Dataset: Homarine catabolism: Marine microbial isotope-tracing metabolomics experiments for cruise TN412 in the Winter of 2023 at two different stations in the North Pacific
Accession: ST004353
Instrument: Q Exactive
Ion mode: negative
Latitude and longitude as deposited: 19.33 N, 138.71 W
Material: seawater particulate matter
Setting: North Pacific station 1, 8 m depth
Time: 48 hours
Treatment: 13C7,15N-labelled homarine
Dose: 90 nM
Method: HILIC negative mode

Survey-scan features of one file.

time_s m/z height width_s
733 341.109 8.5e5 12
734 165.019 2.0e6 17
736 121.028 8.6e5 17
739 61.001 4.2e5 94
740 162.959 3.1e5 31
747 61.987 1.8e6 11
750 116.928 4.1e5 67
751 104.034 9.0e5 11
759 61.987 1.6e6 58
763 106.040 4.2e5 8
764 168.027 6.2e5 14
764 151.062 3.7e5 9
765 146.045 5.0e6 9
765 128.034 6.8e5 8
765 147.042 5.2e5 9
765 152.059 3.3e5 9
766 102.055 6.8e5 9
772 317.055 4.7e5 9
780 132.029 1.0e6 10
781 106.040 5.1e5 4
793 80.964 6.0e5 115
801 147.029 5.4e5 13
803 117.018 7.1e5 7
803 228.932 2.6e5 126
812 116.928 5.1e5 63
812 61.996 4.5e5 22
816 133.013 4.9e5 8
834 175.024 4.8e5 8
838 179.055 5.0e5 10
839 103.003 3.3e5 9
840 61.001 2.8e5 6
842 61.987 1.5e6 40
842 116.927 6.0e5 12
843 165.019 7.7e5 9
843 121.028 2.8e5 11
844 133.013 1.9e6 10
845 90.970 3.8e5 95
850 61.001 4.3e5 34
855 116.927 7.0e5 12
858 162.959 3.6e5 128
868 106.040 4.3e5 5
882 106.040 3.6e5 6
889 90.970 4.2e5 39
896 103.998 8.0e5 33
897 118.941 8.2e5 7
897 116.927 8.0e5 12
897 158.934 2.6e5 4
901 213.078 4.4e6 816
902 96.712 7.5e5 4
902 174.937 5.3e5 5
902 157.015 4.2e5 193
903 97.206 9.4e5 16
903 87.044 5.5e5 6
903 330.842 3.7e5 5
904 79.956 5.4e6 16
904 195.926 2.7e6 16
904 292.895 1.7e6 10
904 216.909 1.5e6 69
904 61.996 9.0e5 54
904 213.073 4.7e5 18
904 505.857 4.2e5 7
904 226.944 3.8e5 9
905 96.959 1.1e9 18
905 194.927 1.7e8 17
905 176.916 1.8e6 17
906 100.959 5.4e5 13
906 81.952 5.3e5 14
906 198.919 5.2e5 7
906 115.075 4.0e5 133
906 198.927 3.6e5 10
907 97.958 9.1e6 18
907 96.941 2.0e6 18
908 80.964 6.7e5 60
909 96.712 7.5e5 6
909 97.030 3.5e5 8
909 61.995 8.7e6 782
909 98.965 3.5e5 9
910 96.909 7.4e5 14
910 124.078 2.8e5 6
911 97.009 5.4e5 15
914 174.937 4.6e5 23
915 62.996 5.8e6 782
915 61.001 5.7e5 12
918 93.033 2.7e5 35
923 87.044 3.6e5 112
923 249.977 2.9e5 82
925 61.001 7.2e5 50
926 96.942 3.1e5 8
930 196.885 3.0e5 56
931 314.877 2.7e5 25
932 61.987 1.2e6 14
936 88.987 3.5e6 13
945 94.979 7.1e5 22
945 106.040 3.0e5 7
949 116.927 9.1e5 19
949 61.001 2.6e5 6
952 61.987 1.1e6 12
953 118.941 6.2e5 41
954 336.859 3.2e5 42
955 116.927 9.9e5 5
969 61.987 1.2e6 39
976 118.941 7.2e5 98
989 158.934 2.9e5 114
990 106.040 3.7e5 5
999 106.040 9.0e5 4
999 83.024 3.5e5 5
999 109.040 3.2e5 7
1001 94.979 7.3e5 174
1007 106.040 3.8e5 4
1019 61.987 1.1e6 43
1033 106.040 2.9e5 8
1040 61.987 9.5e5 4
1040 166.054 2.9e5 379
1044 61.987 9.3e5 6
1052 209.009 5.1e5 10
1054 118.941 4.2e5 8
1054 61.001 3.4e5 10
1060 106.040 5.2e5 20
1064 194.906 2.6e5 15
1065 116.927 3.3e6 16
1065 117.928 3.3e5 17
1066 61.987 1.1e6 46
1079 61.001 4.1e5 29
1086 112.936 2.9e5 14
1098 61.987 1.0e6 9
1100 80.964 4.6e5 65
1106 61.987 9.5e5 7
1107 135.944 4.7e5 22
1121 135.944 5.7e5 53
1122 61.987 9.5e5 14
1126 61.987 1.0e6 15
1126 106.040 4.0e5 16
1144 61.987 9.2e5 6
1144 118.941 4.9e5 6
1149 96.959 7.7e5 32
1149 282.856 3.4e5 16
1150 238.892 4.7e6 10
1150 118.941 7.3e5 10
1150 280.861 2.9e5 12
1151 61.987 9.0e5 12
1151 260.874 7.1e5 14
1151 158.925 5.4e5 12
1157 106.040 5.3e5 14
1164 61.987 8.5e5 6
1174 106.040 1.5e6 5
1174 109.040 4.9e5 5
1174 83.024 4.1e5 6
1174 107.035 3.2e5 6
1176 96.959 3.9e5 10
1180 80.964 4.8e5 68
1181 61.987 8.1e5 5
1181 61.001 4.3e5 63
1186 61.987 8.4e5 6
1190 61.987 8.5e5 10
1191 96.959 5.2e5 18
1205 106.040 1.2e6 7
1205 61.987 8.9e5 13
1205 107.035 3.9e5 7
1205 109.040 3.5e5 9
1205 132.056 3.0e5 4
1206 80.964 5.9e5 47
1206 96.959 5.3e5 18
1216 61.987 8.5e5 6
1217 106.040 5.1e5 8
1223 90.970 4.6e5 294
1232 106.040 7.4e5 6
1237 116.927 8.7e5 14
1244 61.987 7.9e5 27
1246 116.927 7.9e5 10
1260 106.040 9.9e5 4
1260 107.035 2.7e5 4
1261 116.927 7.8e5 9
1261 83.024 3.8e5 5
1261 109.040 3.3e5 5
1266 61.987 7.1e5 4
1268 61.002 2.6e5 5
1272 61.987 7.3e5 11
1273 116.927 7.7e5 63
1281 61.001 3.0e5 21
1283 61.987 7.8e5 9
1289 135.944 5.9e5 119
1293 61.987 7.5e5 10
1298 94.979 4.5e5 58
1299 90.970 4.8e5 42
1299 83.024 2.9e5 20
1302 61.987 7.2e5 21
1305 106.040 7.1e5 21
1312 61.001 3.4e5 21
1314 90.970 4.7e5 45
1326 61.987 6.8e5 9
1329 106.040 9.7e5 7
1329 61.987 6.9e5 5
1329 109.040 3.0e5 13
1330 94.979 4.4e5 159
1331 116.927 6.8e5 62
1359 106.040 6.9e5 15
1359 135.944 5.2e5 62
1359 90.970 4.5e5 6
1360 61.987 6.4e5 13
1365 61.987 6.7e5 26
